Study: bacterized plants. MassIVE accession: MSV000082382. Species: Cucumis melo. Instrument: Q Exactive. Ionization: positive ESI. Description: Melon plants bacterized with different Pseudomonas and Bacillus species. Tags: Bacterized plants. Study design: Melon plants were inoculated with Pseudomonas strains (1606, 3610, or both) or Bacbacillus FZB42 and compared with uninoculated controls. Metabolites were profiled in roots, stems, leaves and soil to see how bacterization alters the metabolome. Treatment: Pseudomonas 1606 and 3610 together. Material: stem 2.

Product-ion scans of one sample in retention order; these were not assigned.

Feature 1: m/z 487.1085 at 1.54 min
high [>25%] | 107.0493,193.0021,219.0180,237.0285,277.0230,295.0338,383.0656
mid [5-25%] | 84.9601,98.9754,170.9973,174.9913,201.0075,239.0235,441.1537

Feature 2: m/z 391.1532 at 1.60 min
high [>25%] | 391.1520
mid [5-25%] | 149.0236,204.0637,206.0425,288.1815,319.1367,373.1374
low [<5%] | 97.0710,97.9274,137.0594,139.0861,221.0659,331.1272,359.1254

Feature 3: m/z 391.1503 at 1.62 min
high [>25%] | 391.1524
mid [5-25%] | 149.0238,204.0631,206.0426,221.0668,288.1805,319.1358
low [<5%] | 148.0373,167.0339,179.0555,229.1044,331.1264,359.1213,373.1371

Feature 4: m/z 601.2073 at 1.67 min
high [>25%] | 601.2111
mid [5-25%] | 131.0490,163.0756,259.0795,423.1611
low [<5%] | 85.0286,148.0516,185.0423,185.0576,201.0365,213.0012,346.2428,421.1473,435.8889

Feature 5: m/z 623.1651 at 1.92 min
high [>25%] | 98.9754,116.9859,144.9810,158.9967,162.9916,177.0072,205.0020,223.0131,263.0590,265.0230,415.1070,457.1173,475.1278
mid [5-25%] | 433.1172

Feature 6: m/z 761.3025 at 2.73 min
high [>25%] | 179.0555,248.0897
mid [5-25%] | 180.0635,380.1355,405.1637,761.3026
low [<5%] | 89.8894,114.1498,154.8022,379.1269,696.0880

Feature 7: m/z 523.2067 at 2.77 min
high [>25%] | 137.0598,161.0607,209.0817,265.0870,285.1135,335.0953
mid [5-25%] | 179.0704,191.0723,221.0606,225.0922,237.0904,253.0870,267.1014,297.1125

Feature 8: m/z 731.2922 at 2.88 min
high [>25%] | 542.1904,574.2178,731.2919
mid [5-25%] | 145.0283,177.0548,455.1877,462.3088,483.1690,484.1853,498.2014,514.1979,516.2091,528.1733,699.2629

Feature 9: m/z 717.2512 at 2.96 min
high [>25%] | 685.2225,717.2509
mid [5-25%] | 89.0597,211.1444,288.1382,308.3642,379.8299,413.8579,425.1026,472.1161,484.1517,528.1549,566.5687,625.1938

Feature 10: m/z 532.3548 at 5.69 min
high [>25%] | 263.0468,319.1093,375.1723,431.2346,487.2979
mid [5-25%] | 532.3546
low [<5%] | 213.0754

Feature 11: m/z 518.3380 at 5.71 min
high [>25%] | 319.1098,375.1725,431.2345,487.2980
mid [5-25%] | 263.0473,283.1179
low [<5%] | 95.0858,169.0495,177.0915,223.0971,237.1115,322.7909,476.0944,518.3370

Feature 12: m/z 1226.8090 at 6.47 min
high [>25%] | 209.1177,219.1747,237.1123,293.1749
mid [5-25%] | 181.0499,191.1071,265.1799
low [<5%] | 153.0549,163.1119,203.1441,219.1029,259.1685

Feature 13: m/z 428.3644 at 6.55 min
high [>25%] | 164.0833,165.0912,428.3651
mid [5-25%] | 136.0887,166.0946,205.1228
low [<5%] | 121.0652,177.0905

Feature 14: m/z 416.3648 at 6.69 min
high [>25%] | 150.0677,151.0755,191.1068,416.3651
mid [5-25%] | 152.0833,164.0836
low [<5%] | 122.0727,123.0809,135.0806,177.0910,205.1221

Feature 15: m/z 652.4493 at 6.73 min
high [>25%] | 383.1398,439.2036,495.2652,551.3267,607.3922
mid [5-25%] | 327.0781
low [<5%] | 127.1202,136.1138,245.0102,454.8856,467.0621,480.0420

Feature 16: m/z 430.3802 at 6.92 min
high [>25%] | 164.0834,165.0913,430.3808
mid [5-25%] | 136.0882,166.0946,205.1228,311.2962

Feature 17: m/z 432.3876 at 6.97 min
high [>25%] | 165.0909,166.0951,432.3878
mid [5-25%] | 164.0836,167.0968,206.1260
low [<5%] | 136.0883,137.0921,138.1000,164.1155,205.1230,207.1286

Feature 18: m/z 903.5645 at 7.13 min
high [>25%] | 565.2448,624.2585,625.2652,903.5624
mid [5-25%] | 76.0705,408.3956,468.7929,595.2509,607.2567,609.2326

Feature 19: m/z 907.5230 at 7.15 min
high [>25%] | 569.2049,629.2201
mid [5-25%] | 495.1687,496.1680,541.2105,597.1970,628.2181
low [<5%] | 133.9739,266.2027,280.8351,441.1932,777.5662

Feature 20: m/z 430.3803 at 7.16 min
high [>25%] | 164.0835,165.0912,311.2939,430.3813
mid [5-25%] | 205.1228,358.8019
low [<5%] | 78.8960,112.1150

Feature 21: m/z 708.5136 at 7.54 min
high [>25%] | 383.1415,439.2039,495.2665,551.3290,607.3920,663.4548
mid [5-25%] | 327.0786
low [<5%] | 596.4733

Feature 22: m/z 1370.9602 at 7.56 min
high [>25%] | 439.2041,440.2066,495.2669,496.2701,551.3295,607.3910,608.3961,663.4541,664.4586
mid [5-25%] | 327.0769,383.1407,384.1435,552.3317
low [<5%] | 709.5136

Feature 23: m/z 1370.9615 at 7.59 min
high [>25%] | 439.2040,495.2664,551.3287,607.3911,663.4542
mid [5-25%] | 327.0784,383.1412,708.5115

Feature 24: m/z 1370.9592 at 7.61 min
high [>25%] | 439.2035,495.2666,551.3289,607.3918,663.4547
mid [5-25%] | 327.0779,383.1411

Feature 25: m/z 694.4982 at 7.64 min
high [>25%] | 439.2042,495.2668,551.3292,607.3915,663.4542
mid [5-25%] | 327.0783,383.1411
low [<5%] | 607.3065
